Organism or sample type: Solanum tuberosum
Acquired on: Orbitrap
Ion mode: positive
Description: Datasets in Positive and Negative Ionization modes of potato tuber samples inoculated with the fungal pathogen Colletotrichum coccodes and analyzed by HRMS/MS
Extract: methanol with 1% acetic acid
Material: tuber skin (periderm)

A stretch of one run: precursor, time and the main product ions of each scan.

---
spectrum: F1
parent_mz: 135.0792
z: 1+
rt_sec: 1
peaks:
  - [84.0325, 131]
  - [93.0453, 1000]
  - [94.0531, 787]
  - [135.0792, 647]

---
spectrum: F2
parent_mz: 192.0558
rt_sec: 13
peaks:
  - [83.0017, 50]
  - [114.9202, 55]
  - [131.9745, 60]
  - [132.8213, 53]
  - [151.0294, 298]
  - [167.0245, 84]
  - [169.0398, 1000]

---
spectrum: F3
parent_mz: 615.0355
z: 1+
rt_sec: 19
peaks:
  - [56.9657, 100]
  - [84.9604, 213]
  - [98.9759, 102]
  - [102.9706, 44]
  - [116.9861, 152]
  - [124.9911, 92]
  - [134.9965, 91]
  - [143.0018, 466]
  - [158.9968, 58]
  - [161.0122, 801]
  - [162.9917, 97]
  - [163.0279, 43]
  - [177.0071, 109]
  - [179.0224, 150]
  - [186.9912, 151]
  - [205.0021, 542]
  - [223.0127, 477]
  - [229.0386, 48]
  - [248.9913, 260]
  - [267.0022, 403]
  - [317.0174, 85]
  - [337.0067, 68]
  - [361.0085, 50]
  - [404.9970, 294]
  - [423.0083, 1000]

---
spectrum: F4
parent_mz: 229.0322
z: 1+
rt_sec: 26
peaks:
  - [56.9658, 27]
  - [70.0659, 94]
  - [84.0815, 77]
  - [142.0862, 130]
  - [229.0318, 1000]

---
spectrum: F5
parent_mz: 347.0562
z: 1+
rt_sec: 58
peaks:
  - [100.1129, 142]
  - [101.1161, 73]
  - [211.0282, 87]
  - [237.0075, 104]
  - [255.0183, 642]
  - [273.0290, 1000]
  - [283.0124, 181]
  - [301.0239, 336]

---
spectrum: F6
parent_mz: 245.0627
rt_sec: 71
peaks:
  - [56.9657, 110]
  - [86.0971, 447]
  - [117.0338, 131]
  - [143.0018, 77]
  - [145.0284, 493]
  - [149.0599, 52]
  - [161.0123, 133]
  - [177.0546, 1000]
  - [178.0582, 66]
  - [185.0117, 44]
  - [187.0272, 76]
  - [189.0069, 87]
  - [203.0226, 61]
  - [205.0388, 45]
  - [213.0069, 77]
  - [222.0450, 78]
  - [231.0175, 210]

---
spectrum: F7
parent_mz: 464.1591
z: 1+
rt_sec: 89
peaks:
  - [103.0548, 110]
  - [131.0494, 1000]
  - [163.0755, 488]

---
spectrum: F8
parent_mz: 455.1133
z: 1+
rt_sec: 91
peaks:
  - [79.0597, 54]
  - [84.9604, 314]
  - [119.0494, 60]
  - [135.1037, 53]
  - [145.0284, 95]
  - [158.8736, 58]
  - [177.0546, 325]
  - [179.9839, 51]
  - [235.9996, 179]
  - [251.0229, 95]
  - [254.0086, 118]
  - [255.0170, 70]
  - [264.0535, 99]
  - [267.0423, 94]
  - [279.0191, 138]
  - [282.0649, 198]
  - [285.0523, 148]
  - [294.1132, 265]
  - [300.0729, 82]
  - [335.0468, 157]
  - [350.0710, 184]
  - [353.0567, 158]
  - [368.0807, 503]
  - [386.0896, 322]
  - [396.0765, 244]
  - [414.0858, 895]
  - [432.0971, 1000]

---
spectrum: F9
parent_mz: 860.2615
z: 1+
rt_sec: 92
peaks:
  - [119.0495, 139]
  - [124.0396, 98]
  - [147.0441, 154]
  - [175.0391, 479]
  - [207.0653, 1000]
  - [369.1182, 46]

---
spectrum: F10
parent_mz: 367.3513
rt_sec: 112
peaks:
  - [81.0342, 46]
  - [100.1125, 1000]
  - [101.1157, 302]
  - [367.3506, 672]

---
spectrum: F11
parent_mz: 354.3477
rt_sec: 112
peaks:
  - [73.0562, 53]
  - [86.0970, 595]
  - [100.1125, 1000]
  - [354.3468, 948]

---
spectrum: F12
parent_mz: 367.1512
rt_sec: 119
peaks:
  - [65.9220, 22]
  - [73.0144, 23]
  - [100.1128, 531]
  - [101.1159, 213]
  - [168.2098, 25]
  - [183.9174, 24]
  - [367.1503, 1000]

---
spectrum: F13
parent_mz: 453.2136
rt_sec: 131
peaks:
  - [98.0966, 76]
  - [144.9578, 188]
  - [158.9737, 57]
  - [162.9687, 143]
  - [175.9763, 45]
  - [185.9607, 48]
  - [187.9759, 44]
  - [199.9755, 88]
  - [201.9912, 42]
  - [211.9763, 43]
  - [215.9718, 50]
  - [217.9865, 85]
  - [287.9922, 100]
  - [289.0000, 42]
  - [362.0277, 42]
  - [380.3295, 54]
  - [398.3406, 1000]
  - [399.3437, 149]
  - [440.3480, 51]

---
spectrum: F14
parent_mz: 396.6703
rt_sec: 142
peaks:
  - [56.9655, 161]
  - [91.9693, 60]
  - [107.0492, 115]
  - [131.0014, 117]
  - [135.0801, 1000]
  - [136.0835, 421]
  - [137.0868, 138]
  - [149.0117, 96]
  - [161.0537, 64]
  - [161.0958, 52]
  - [165.0563, 79]
  - [171.0558, 211]
  - [174.0615, 82]
  - [180.0616, 565]
  - [184.0640, 68]
  - [187.0273, 49]
  - [189.0667, 165]
  - [191.1056, 76]
  - [193.0691, 124]
  - [199.0692, 120]
  - [208.0745, 859]
  - [209.1166, 510]
  - [210.1202, 589]
  - [211.1225, 367]
  - [217.0798, 218]
  - [225.0428, 87]
  - [379.2006, 62]
  - [396.6703, 363]

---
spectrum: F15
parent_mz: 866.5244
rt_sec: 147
peaks:
  - [91.9700, 108]
  - [112.1124, 145]
  - [154.9057, 53]
  - [169.7885, 54]
  - [207.8253, 50]
  - [456.0003, 67]
  - [540.7945, 64]
  - [545.0877, 68]
  - [866.5210, 1000]

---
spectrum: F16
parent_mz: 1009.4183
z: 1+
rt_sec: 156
peaks:
  - [130.8942, 52]
  - [240.9985, 62]
  - [434.1808, 117]
  - [573.0638, 57]
  - [598.2273, 117]
  - [823.3287, 84]
  - [851.6508, 74]
  - [956.6885, 77]
  - [1009.4179, 1000]

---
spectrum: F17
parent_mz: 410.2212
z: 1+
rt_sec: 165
peaks:
  - [199.0638, 43]
  - [211.0655, 40]
  - [229.0747, 546]
  - [247.0852, 553]
  - [258.0784, 45]
  - [269.1058, 63]
  - [333.1726, 159]
  - [351.1831, 347]
  - [369.1476, 42]
  - [369.1940, 778]
  - [387.2054, 1000]

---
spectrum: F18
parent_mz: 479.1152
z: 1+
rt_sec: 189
peaks:
  - [56.0430, 25]
  - [60.9460, 32]
  - [82.9246, 32]
  - [149.0120, 32]
  - [157.8277, 30]
  - [174.9641, 38]
  - [201.0097, 29]
  - [219.0990, 35]
  - [225.0430, 51]
  - [226.9715, 39]
  - [323.0929, 48]
  - [341.1056, 254]
  - [367.1200, 46]
  - [397.1310, 311]
  - [433.1082, 117]
  - [443.1371, 57]
  - [479.1149, 1000]

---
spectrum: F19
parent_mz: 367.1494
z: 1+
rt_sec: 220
peaks:
  - [53.0799, 16]
  - [203.9194, 22]
  - [243.9977, 26]
  - [258.1661, 20]
  - [343.8809, 32]
  - [367.1495, 1000]

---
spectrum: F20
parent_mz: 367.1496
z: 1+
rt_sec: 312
peaks:
  - [58.0041, 36]
  - [86.0606, 124]
  - [104.0706, 43]
  - [168.9022, 45]
  - [237.7525, 41]
  - [270.0947, 41]
  - [281.8660, 49]
  - [367.1491, 1000]

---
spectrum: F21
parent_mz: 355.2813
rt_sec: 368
peaks:
  - [204.8897, 23]
  - [214.8735, 45]
  - [218.8679, 114]
  - [237.1663, 25]
  - [276.8747, 45]
  - [308.9005, 315]
  - [326.9113, 52]
  - [331.9153, 109]
  - [355.2821, 1000]

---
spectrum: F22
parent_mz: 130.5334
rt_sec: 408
peaks:
  - [87.0047, 1000]
  - [96.0098, 213]
  - [113.9640, 282]

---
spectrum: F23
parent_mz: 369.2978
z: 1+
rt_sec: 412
peaks:
  - [54.9199, 52]
  - [77.0807, 56]
  - [185.9371, 58]
  - [369.2972, 1000]

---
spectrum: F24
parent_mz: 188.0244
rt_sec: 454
peaks:
  - [64.9279, 67]
  - [65.0268, 48]
  - [106.0530, 204]
  - [106.0655, 41]
  - [107.0608, 76]
  - [121.9664, 193]
  - [123.9646, 255]
  - [123.9819, 240]
  - [146.9976, 136]
  - [147.0664, 166]
  - [147.0791, 130]
  - [165.0084, 1000]
  - [165.0773, 45]
  - [175.0039, 47]
  - [188.0243, 43]

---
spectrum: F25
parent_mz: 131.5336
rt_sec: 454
peaks:
  - [62.9299, 107]
  - [88.0048, 788]
  - [91.0296, 64]
  - [97.0100, 1000]
  - [106.0152, 120]
  - [115.9644, 226]
  - [116.9723, 95]
  - [121.9664, 83]

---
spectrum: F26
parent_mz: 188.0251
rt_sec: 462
peaks:
  - [62.9301, 56]
  - [64.9283, 43]
  - [65.0270, 49]
  - [106.0410, 56]
  - [106.0534, 285]
  - [106.0659, 60]
  - [107.0611, 89]
  - [120.0562, 46]
  - [120.9768, 42]
  - [121.9667, 137]
  - [123.9649, 254]
  - [123.9824, 299]
  - [146.9808, 47]
  - [146.9979, 147]
  - [147.0670, 307]
  - [147.0795, 178]
  - [161.0826, 46]
  - [165.0089, 1000]
  - [165.0777, 55]
  - [175.0046, 62]
  - [188.0254, 40]

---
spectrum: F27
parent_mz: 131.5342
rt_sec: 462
peaks:
  - [62.9302, 71]
  - [88.0052, 750]
  - [91.0300, 99]
  - [97.0104, 1000]
  - [106.0155, 114]
  - [115.9647, 235]
  - [116.9727, 76]
  - [121.9668, 68]

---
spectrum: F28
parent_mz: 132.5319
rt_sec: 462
peaks:
  - [62.9302, 61]
  - [65.0271, 188]
  - [88.0051, 70]
  - [89.0029, 756]
  - [91.0300, 178]
  - [91.9391, 68]
  - [92.0379, 281]
  - [93.0458, 94]
  - [97.0105, 86]
  - [98.0081, 1000]
  - [105.0456, 75]
  - [106.0534, 122]
  - [107.0134, 174]
  - [107.0486, 66]
  - [109.9497, 114]
  - [117.9603, 271]
  - [118.0405, 52]
  - [118.9683, 101]
  - [121.9668, 48]
  - [123.9650, 46]

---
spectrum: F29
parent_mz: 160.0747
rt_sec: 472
peaks:
  - [78.0345, 40]
  - [92.0374, 109]
  - [93.0452, 145]
  - [119.0484, 191]
  - [120.0560, 1000]
  - [133.0639, 200]
  - [137.0591, 46]
  - [138.0664, 656]
  - [142.0861, 65]
  - [160.0747, 686]

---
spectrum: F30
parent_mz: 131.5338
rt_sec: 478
peaks:
  - [62.9300, 111]
  - [88.0049, 780]
  - [91.0298, 300]
  - [97.0101, 1000]
  - [106.0153, 112]
  - [111.0206, 48]
  - [115.9645, 231]
  - [116.9723, 81]
  - [121.9664, 96]

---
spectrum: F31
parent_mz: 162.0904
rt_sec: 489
peaks:
  - [80.0375, 1000]
  - [81.0453, 73]
  - [82.0531, 47]
  - [120.0559, 276]
  - [121.0639, 698]
  - [122.0663, 94]
  - [139.0736, 46]
  - [162.0874, 208]

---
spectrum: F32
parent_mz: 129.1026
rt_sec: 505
peaks:
  - [85.0077, 82]
  - [86.0072, 1000]
  - [95.0124, 234]
  - [111.9689, 253]
  - [112.1001, 269]
  - [129.1026, 732]

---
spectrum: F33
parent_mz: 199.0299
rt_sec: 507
peaks:
  - [74.0973, 45]
  - [97.0083, 200]
  - [106.9924, 217]
  - [125.0029, 1000]
  - [158.0030, 249]
  - [176.0137, 281]

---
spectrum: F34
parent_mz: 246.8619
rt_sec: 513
peaks:
  - [145.0056, 72]
  - [170.1507, 51]
  - [180.8886, 88]
  - [190.0641, 139]
  - [197.8915, 63]
  - [199.0640, 68]
  - [208.8840, 73]
  - [219.0905, 1000]
  - [226.8935, 449]
  - [242.7334, 43]
